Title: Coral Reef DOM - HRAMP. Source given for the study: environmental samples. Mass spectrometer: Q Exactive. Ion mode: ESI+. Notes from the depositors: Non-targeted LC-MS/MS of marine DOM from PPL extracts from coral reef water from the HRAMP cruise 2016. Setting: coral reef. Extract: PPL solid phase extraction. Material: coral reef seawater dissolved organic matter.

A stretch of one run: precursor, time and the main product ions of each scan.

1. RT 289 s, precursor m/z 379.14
119.086 93
145.101 81
157.102 90
161.096 79
171.116 80
173.096 96
183.117 87
199.112 83
201.091 76
213.128 72
217.123 89
225.128 73
227.107 129
241.122 115
243.137 76
253.123 73
255.137 102
269.118 147
269.153 124
273.113 92
273.145 87
287.129 152
287.163 73
297.112 117
297.149 124
315.123 185
315.159 193
317.138 73
325.141 92
333.134 163
333.172 113
343.118 147
343.156 199
361.129 265
361.167 270
379.138 999

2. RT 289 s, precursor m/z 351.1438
107.085 121
109.065 125
119.085 107
123.080 96
145.101 116
157.101 127
159.081 110
161.096 127
171.117 160
173.096 129
185.097 107
187.112 122
197.132 123
199.112 146
203.107 132
213.128 141
215.108 107
217.123 151
227.107 174
227.142 98
231.138 105
241.122 215
243.138 112
245.117 182
259.133 210
269.117 175
269.153 114
273.113 115
287.127 349
287.163 115
305.138 268
315.122 199
315.159 167
333.133 409
333.170 218
351.142 999

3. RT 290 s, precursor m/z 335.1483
109.065 79
119.086 101
121.065 81
143.085 98
145.101 91
157.101 136
159.081 97
159.117 105
161.096 85
171.117 111
173.096 123
173.133 79
183.116 109
185.096 106
185.132 120
187.111 100
189.091 94
199.111 82
201.091 81
201.126 103
211.112 104
215.107 126
225.127 97
229.120 142
243.137 187
253.122 105
257.116 97
271.133 212
273.149 84
289.144 207
299.128 153
299.164 116
317.102 100
317.139 375
317.178 114
335.148 999

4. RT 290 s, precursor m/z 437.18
83.049 157
95.049 156
107.086 119
109.065 137
123.080 143
147.081 130
157.102 159
159.117 116
163.075 115
173.096 132
185.096 125
197.096 115
211.112 138
213.091 114
227.107 140
241.122 122
243.100 115
253.122 132
281.153 123
283.134 124
299.126 131
309.148 138
313.142 161
327.158 165
345.135 118
355.116 136
355.154 318
359.151 131
373.128 144
373.168 249
383.148 181
391.140 142
401.161 297
419.131 236
419.176 381
437.186 999

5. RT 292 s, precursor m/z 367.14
119.086 179
135.080 177
145.101 256
159.117 200
171.117 210
173.096 193
175.112 185
187.112 181
201.091 171
201.128 174
211.112 170
215.107 263
227.106 172
229.122 299
243.102 220
243.138 305
257.116 302
257.154 208
259.132 207
261.112 179
271.133 196
275.128 325
285.111 312
285.148 321
289.143 179
303.122 516
303.158 327
307.117 171
313.143 206
321.133 367
321.170 175
331.117 357
331.154 403
349.128 599
349.165 415
367.135 999

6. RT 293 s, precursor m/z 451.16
95.049 385
107.085 360
109.065 453
119.085 467
123.080 448
145.101 356
147.080 410
157.101 374
161.096 350
163.075 431
177.091 445
187.111 453
211.112 361
215.107 409
239.106 383
241.123 351
281.116 514
281.153 403
283.131 449
295.131 466
323.126 399
327.121 478
341.138 719
345.134 384
351.160 399
359.149 456
369.130 603
369.170 548
387.139 877
387.182 461
397.165 367
405.155 472
415.137 505
415.185 618
433.143 999
447.347 424

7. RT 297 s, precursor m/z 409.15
107.086 142
159.081 123
171.117 128
173.096 125
185.096 122
187.112 122
195.117 125
203.107 128
211.112 153
213.127 152
215.107 134
225.129 144
241.123 136
253.123 137
255.136 128
257.118 153
271.133 198
281.119 126
285.111 132
285.145 145
299.127 288
303.122 150
313.143 126
317.138 195
327.122 225
327.159 245
345.133 342
345.172 200
349.129 124
355.154 195
363.144 260
373.123 252
373.168 225
391.132 449
391.184 302
409.146 999

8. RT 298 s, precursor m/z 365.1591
109.064 111
119.085 107
145.101 115
157.101 148
159.117 118
161.096 116
171.117 147
173.096 108
185.132 118
199.112 107
213.128 130
215.107 127
227.107 129
227.143 124
229.123 128
231.102 102
231.137 103
241.122 191
245.117 121
255.138 238
259.132 175
273.116 119
273.147 153
283.132 227
287.127 130
301.107 132
301.143 403
311.127 140
319.117 130
319.154 262
329.137 283
329.175 130
347.111 146
347.150 521
347.187 108
365.158 999

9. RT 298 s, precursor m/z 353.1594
131.085 99
133.101 105
145.101 124
157.101 132
159.117 108
161.096 100
171.116 128
173.096 139
173.132 102
175.112 100
187.111 116
199.112 128
201.127 119
203.106 103
215.107 163
217.122 119
219.102 100
229.122 186
243.102 98
243.138 222
247.133 126
257.117 135
261.112 125
261.147 122
271.132 248
275.127 144
289.107 130
289.143 358
299.127 99
307.117 122
307.154 191
317.138 308
317.174 98
335.111 188
335.149 398
353.158 999

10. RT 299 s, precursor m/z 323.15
107.085 138
109.065 185
119.086 157
131.086 122
133.102 136
145.101 170
147.081 125
149.096 130
157.101 201
159.081 129
159.116 181
161.096 164
171.117 178
173.133 124
175.112 159
177.053 156
185.096 138
185.132 134
187.111 161
189.091 170
199.111 176
203.107 213
213.127 176
217.122 218
231.101 136
231.137 257
241.123 169
245.118 137
259.133 343
277.143 248
287.127 280
287.164 177
305.102 164
305.139 359
305.175 166
323.148 999

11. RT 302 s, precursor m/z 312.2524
168.138 182
186.149 999
276.232 518
294.134 114
294.242 491
312.252 197

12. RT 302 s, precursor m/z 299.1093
127.036 35
195.063 216
213.073 348
235.132 17
263.127 16
281.010 27
281.137 14
299.109 999

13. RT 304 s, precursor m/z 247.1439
124.087 117
174.091 141
174.128 111
200.094 44
202.123 999
212.107 88
230.118 290
247.144 659

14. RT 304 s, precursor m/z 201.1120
83.049 177
95.085 42
97.065 112
111.044 999
115.075 390
129.055 292
143.070 169
161.081 70
169.086 51
201.112 426

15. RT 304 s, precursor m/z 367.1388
133.101 160
145.101 206
159.117 192
171.117 184
173.096 180
183.117 160
185.133 165
187.112 215
201.091 171
201.127 196
203.106 162
213.127 158
215.107 265
217.123 167
229.122 317
231.138 168
243.101 197
243.138 244
257.118 258
257.153 289
261.114 168
271.132 163
275.128 232
285.112 271
285.148 315
289.143 180
303.122 442
303.159 429
313.143 200
321.133 306
321.170 171
331.117 325
331.154 425
349.128 503
349.165 536
367.136 999

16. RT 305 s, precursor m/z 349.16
107.085 88
123.080 104
133.101 90
145.101 102
157.101 158
159.117 124
171.117 121
173.096 125
183.117 116
185.096 93
187.112 109
197.133 107
199.111 95
201.090 103
201.127 88
211.112 119
213.127 116
215.106 133
229.122 145
239.144 117
243.101 103
243.139 134
253.122 89
257.116 125
257.154 150
267.137 100
271.133 103
275.128 91
285.112 163
285.148 293
303.123 217
303.159 216
313.142 224
331.117 242
331.155 325
349.165 999

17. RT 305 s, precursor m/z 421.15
83.050 55
93.070 69
109.065 59
135.081 54
145.102 61
157.102 62
159.117 66
161.097 60
171.117 57
215.107 54
229.124 56
245.116 66
251.144 54
267.138 68
269.118 71
283.133 75
297.113 59
297.148 77
311.128 98
311.165 95
313.143 64
315.160 58
329.139 83
339.123 74
339.161 117
343.155 57
357.130 120
357.171 127
359.148 67
367.156 60
375.140 79
385.127 78
385.166 136
403.130 180
403.182 195
421.147 999

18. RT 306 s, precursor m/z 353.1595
109.065 152
119.086 152
145.101 193
157.101 150
159.117 147
161.096 133
173.096 169
173.131 132
187.111 148
189.091 133
201.091 134
201.127 160
203.106 148
215.107 191
215.142 132
217.122 137
225.128 126
229.122 224
243.137 230
247.132 150
257.117 156
261.112 129
261.147 166
271.132 284
273.148 130
275.128 156
289.107 176
289.143 479
299.127 190
307.117 146
307.153 217
317.101 132
317.138 366
335.111 180
335.149 545
353.157 999

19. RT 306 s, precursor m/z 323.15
93.070 106
105.070 107
107.086 104
109.065 121
119.085 135
123.080 108
145.101 185
147.080 105
157.101 185
159.117 144
161.096 133
171.117 172
173.096 139
173.132 115
175.112 112
185.096 112
187.112 110
189.090 104
189.127 135
199.112 157
203.106 184
213.127 126
217.122 162
231.102 181
231.138 200
241.122 125
245.116 120
259.133 319
277.108 132
277.144 188
287.127 215
287.164 195
305.101 119
305.138 359
305.174 169
323.147 999

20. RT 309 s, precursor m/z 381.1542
107.086 161
133.101 149
157.101 195
159.117 173
171.117 201
173.096 204
177.091 163
187.111 185
199.112 178
211.112 187
213.127 179
215.106 195
225.127 155
229.122 304
239.107 164
243.101 167
243.138 282
257.117 233
271.133 350
273.149 158
275.127 194
285.112 170
289.143 305
299.127 413
299.164 221
303.123 157
317.138 566
317.174 190
327.122 184
327.159 158
335.149 285
345.133 389
345.170 297
363.144 664
363.182 218
381.151 999

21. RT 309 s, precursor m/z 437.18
95.049 137
107.086 139
109.065 146
119.086 150
135.080 164
147.080 136
157.101 150
161.096 140
173.096 139
177.091 135
199.112 170
201.091 142
215.107 170
241.122 154
255.137 171
267.138 174
281.116 136
281.153 151
285.148 129
295.131 134
299.127 145
313.143 215
327.159 247
331.155 136
341.139 143
355.154 266
359.149 132
373.125 255
373.167 248
375.178 142
383.149 181
401.157 376
401.198 134
419.128 161
419.172 391
437.179 999

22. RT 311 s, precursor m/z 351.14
145.101 109
147.081 101
157.101 110
159.081 91
159.117 103
171.117 121
173.096 97
177.091 83
187.111 94
199.112 121
201.127 95
203.106 129
213.127 123
217.123 108
227.107 145
227.143 97
229.123 96
231.102 90
231.137 100
241.122 174
243.138 103
245.116 141
259.132 129
269.118 130
269.151 113
273.117 85
273.147 114
287.127 230
287.163 140
297.148 89
305.137 175
315.121 175
315.158 143
333.133 269
333.170 223
351.142 999

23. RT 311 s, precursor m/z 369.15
83.049 340
107.085 313
109.065 389
145.101 351
149.096 304
159.117 312
161.096 325
171.117 389
173.096 364
173.132 344
175.112 334
187.112 399
199.112 338
203.106 463
213.127 401
215.142 305
217.123 465
227.108 309
231.102 373
231.138 419
241.123 335
245.117 490
259.133 758
273.112 345
277.143 353
287.127 874
287.164 387
291.123 408
305.138 895
315.122 372
323.149 500
333.133 815
333.169 402
351.144 999
352.145 325
369.151 888

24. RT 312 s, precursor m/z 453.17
81.070 186
95.049 215
107.086 245
109.065 202
119.085 196
123.080 180
133.101 207
135.080 222
145.101 176
159.081 190
163.075 202
173.096 193
175.112 181
177.091 174
189.091 171
201.090 199
215.107 173
241.122 225
255.138 202
269.117 201
297.147 215
311.126 196
325.143 266
329.138 240
343.154 301
353.138 176
371.149 378
375.143 215
389.157 336
399.143 237
407.169 178
417.150 376
435.160 240
435.207 202
447.346 343
453.165 999

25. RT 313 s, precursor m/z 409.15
93.070 205
95.049 216
109.065 232
119.086 228
121.101 212
135.081 212
159.081 222
173.096 246
215.107 244
225.128 268
241.123 219
243.139 209
255.138 276
257.116 270
267.138 204
271.133 342
281.153 305
285.111 243
285.148 280
299.127 412
299.164 243
303.122 228
309.147 301
313.142 222
317.138 289
327.122 407
327.159 451
331.117 269
345.133 420
345.170 475
363.144 483
373.126 381
373.166 559
391.138 492
391.180 683
409.144 999

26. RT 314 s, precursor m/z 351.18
105.070 66
119.085 67
145.101 78
157.101 99
159.117 85
161.096 59
171.117 78
175.112 79
177.091 71
183.064 66
185.096 60
185.132 59
187.112 73
199.112 70
203.107 66
213.127 68
217.122 76
227.108 82
227.143 74
241.122 113
243.138 69
245.117 92
259.133 126
269.118 88
269.152 96
273.112 72
287.127 205
287.164 111
301.117 89
305.138 161
305.174 60
315.122 126
315.158 166
333.133 218
333.170 177
351.179 999

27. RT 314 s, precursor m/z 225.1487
81.070 49
85.029 999
99.044 84
107.085 93
109.065 42
109.101 53
121.101 85
123.080 89
123.117 620
125.096 71
139.112 56
149.096 65
151.075 114
167.107 94
183.138 46
207.138 979
225.149 280

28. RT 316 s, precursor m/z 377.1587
95.049 66
107.086 66
119.086 59
135.080 67
145.101 61
157.102 83
159.117 67
173.096 75
183.116 84
187.112 59
199.112 59
211.112 58
215.107 77
225.128 104
229.122 57
239.107 63
239.143 72
243.138 75
253.123 64
257.154 67
267.138 115
269.154 62
271.132 101
285.112 61
285.148 96
295.133 71
313.143 168
313.180 72
315.157 68
331.154 135
341.139 136
341.175 78
359.111 92
359.149 310
359.187 80
377.158 999

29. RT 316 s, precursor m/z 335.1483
107.086 103
109.065 94
119.086 113
145.101 126
149.096 77
157.101 141
159.117 96
161.096 95
169.101 85
171.117 119
173.096 81
173.132 77
183.118 102
187.112 104
197.133 109
199.111 81
201.127 110
211.111 97
213.127 85
215.107 98
215.143 76
225.128 99
229.123 151
243.137 210
253.124 80
257.153 79
261.148 76
271.133 248
271.169 92
275.129 86
289.143 208
299.128 131
299.164 141
317.138 347
317.175 197
335.147 999

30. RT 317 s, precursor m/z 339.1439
119.086 220
123.081 205
133.101 221
135.080 182
145.101 213
157.101 216
159.081 180
159.117 253
173.096 221
173.133 211
175.111 182
177.092 177
185.132 172
187.112 223
189.128 177
191.107 191
201.127 212
205.122 208
215.107 218
219.138 174
229.123 343
231.138 175
233.116 239
243.101 173
247.133 240
257.116 255
257.154 226
261.112 186
275.127 473
275.163 223
293.138 355
303.122 360
303.158 284
321.133 612
321.170 371
339.142 999

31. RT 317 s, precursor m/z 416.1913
109.065 222
157.101 197
159.117 272
161.096 202
163.075 186
177.128 448
181.086 191
189.091 230
217.123 209
229.123 177
233.117 169
245.117 170
257.118 214
261.113 175
271.133 254
275.127 271
289.143 352
293.138 237
299.127 235
303.122 193
303.159 179
317.138 604
317.174 202
321.133 287
335.148 761
339.145 235
345.133 391
345.171 259
349.128 171
353.160 467
363.144 852
363.181 346
375.140 338
381.115 234
381.155 999
399.165 234

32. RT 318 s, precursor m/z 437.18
89.060 413
109.065 159
123.080 131
133.086 192
133.101 138
135.080 126
145.101 138
159.117 129
173.096 145
201.091 148
229.122 128
241.122 146
255.138 129
267.137 147
269.118 131
271.132 134
281.117 165
283.133 153
299.128 128
299.165 132
309.147 157
313.143 164
317.138 131
327.159 224
341.139 180
345.170 126
355.154 261
373.121 164
373.167 288
375.180 162
383.149 157
391.177 152
401.158 305
419.125 138
419.173 442
437.180 999

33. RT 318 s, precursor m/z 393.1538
109.065 75
157.101 74
161.096 63
173.096 79
177.091 70
197.132 69
213.127 88
223.148 64
227.107 65
227.143 71
237.127 73
241.123 118
243.137 72
255.138 105
269.117 137
269.149 82
273.148 67
283.133 116
283.168 80
287.127 100
301.144 125
311.127 125
311.163 95
315.121 64
315.158 68
329.138 224
329.175 112
331.152 86
339.122 67
339.159 69
347.149 158
357.131 146
357.171 114
375.144 326
375.182 158
393.152 999

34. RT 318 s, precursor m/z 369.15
107.086 364
109.065 336
133.101 410
145.101 333
159.080 324
161.096 323
171.117 408
175.112 374
187.112 312
189.091 308
199.112 361
201.128 336
203.107 446
213.128 335
215.143 309
217.122 440
227.108 410
231.138 377
241.123 525
245.117 490
259.133 692
277.143 385
287.127 902
287.163 340
291.122 317
305.138 999
305.173 310
315.122 439
315.158 416
323.148 476
333.133 734
333.169 460
334.138 301
351.144 906
352.145 353
369.151 600

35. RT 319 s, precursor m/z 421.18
105.070 293
107.086 338
121.101 277
133.101 321
135.080 306
145.101 349
157.101 379
173.096 306
185.096 277
195.117 336
199.112 329
203.107 280
209.133 329
223.149 278
241.123 316
269.153 360
279.138 338
283.132 319
297.148 400
311.127 317
311.163 432
315.120 295
315.158 353
329.138 420
339.122 304
339.159 452
343.154 318
357.130 485
357.171 602
359.148 346
367.154 357
375.139 402
385.127 285
385.166 525
403.137 747
403.182 999

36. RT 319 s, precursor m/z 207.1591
83.086 61
89.060 999
101.096 135
133.086 145
151.097 88

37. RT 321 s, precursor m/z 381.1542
109.065 171
119.085 201
157.102 171
159.117 171
171.117 210
173.096 208
183.117 191
199.112 196
215.107 177
225.128 214
229.122 285
243.138 261
253.122 196
255.138 180
257.117 234
257.153 189
271.133 402
273.148 175
275.128 236
285.111 168
289.143 304
299.127 386
299.163 275
303.122 172
303.159 166
317.138 537
317.174 205
321.133 166
327.122 220
327.159 174
335.149 306
345.133 377
345.170 314
363.144 689
363.182 317
381.151 999

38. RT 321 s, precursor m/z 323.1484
93.070 107
107.086 115
109.065 115
119.086 134
133.101 120
145.101 142
157.101 122
159.117 174
161.096 138
171.117 156
173.097 108
173.132 110
175.112 130
185.133 127
187.112 124
189.092 114
189.127 112
199.112 134
203.107 168
213.127 184
217.122 217
231.101 134
231.138 191
241.123 152
245.117 113
245.153 125
259.133 278
259.168 132
277.106 120
277.143 239
287.127 218
287.163 244
305.101 265
305.137 368
305.174 250
323.148 999

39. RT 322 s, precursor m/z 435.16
81.070 69
93.070 76
95.049 74
107.085 78
119.085 96
123.080 84
131.085 70
133.100 80
147.080 75
149.096 68
151.075 92
157.101 66
161.095 80
173.096 71
195.116 66
211.111 71
253.121 66
255.137 74
269.116 80
297.147 98
307.129 64
325.142 84
343.153 90
353.137 89
353.173 82
371.147 154
371.189 114
373.162 75
389.158 77
391.171 64
399.138 144
399.181 79
417.145 229
417.192 170
417.311 215
435.160 999

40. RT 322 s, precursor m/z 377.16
95.049 48
119.086 56
133.101 48
145.101 75
147.081 67
157.101 56
159.117 48
171.117 55
173.095 73
183.118 66
199.112 48
211.112 59
215.107 49
225.127 74
229.122 61
239.106 48
239.143 81
243.138 72
253.123 80
257.153 48
267.138 74
269.154 67
271.133 76
285.148 114
295.132 77
299.127 71
313.142 167
313.179 81
315.158 65
317.139 55
331.154 155
341.138 124
341.176 69
359.148 240
359.188 83
377.158 999
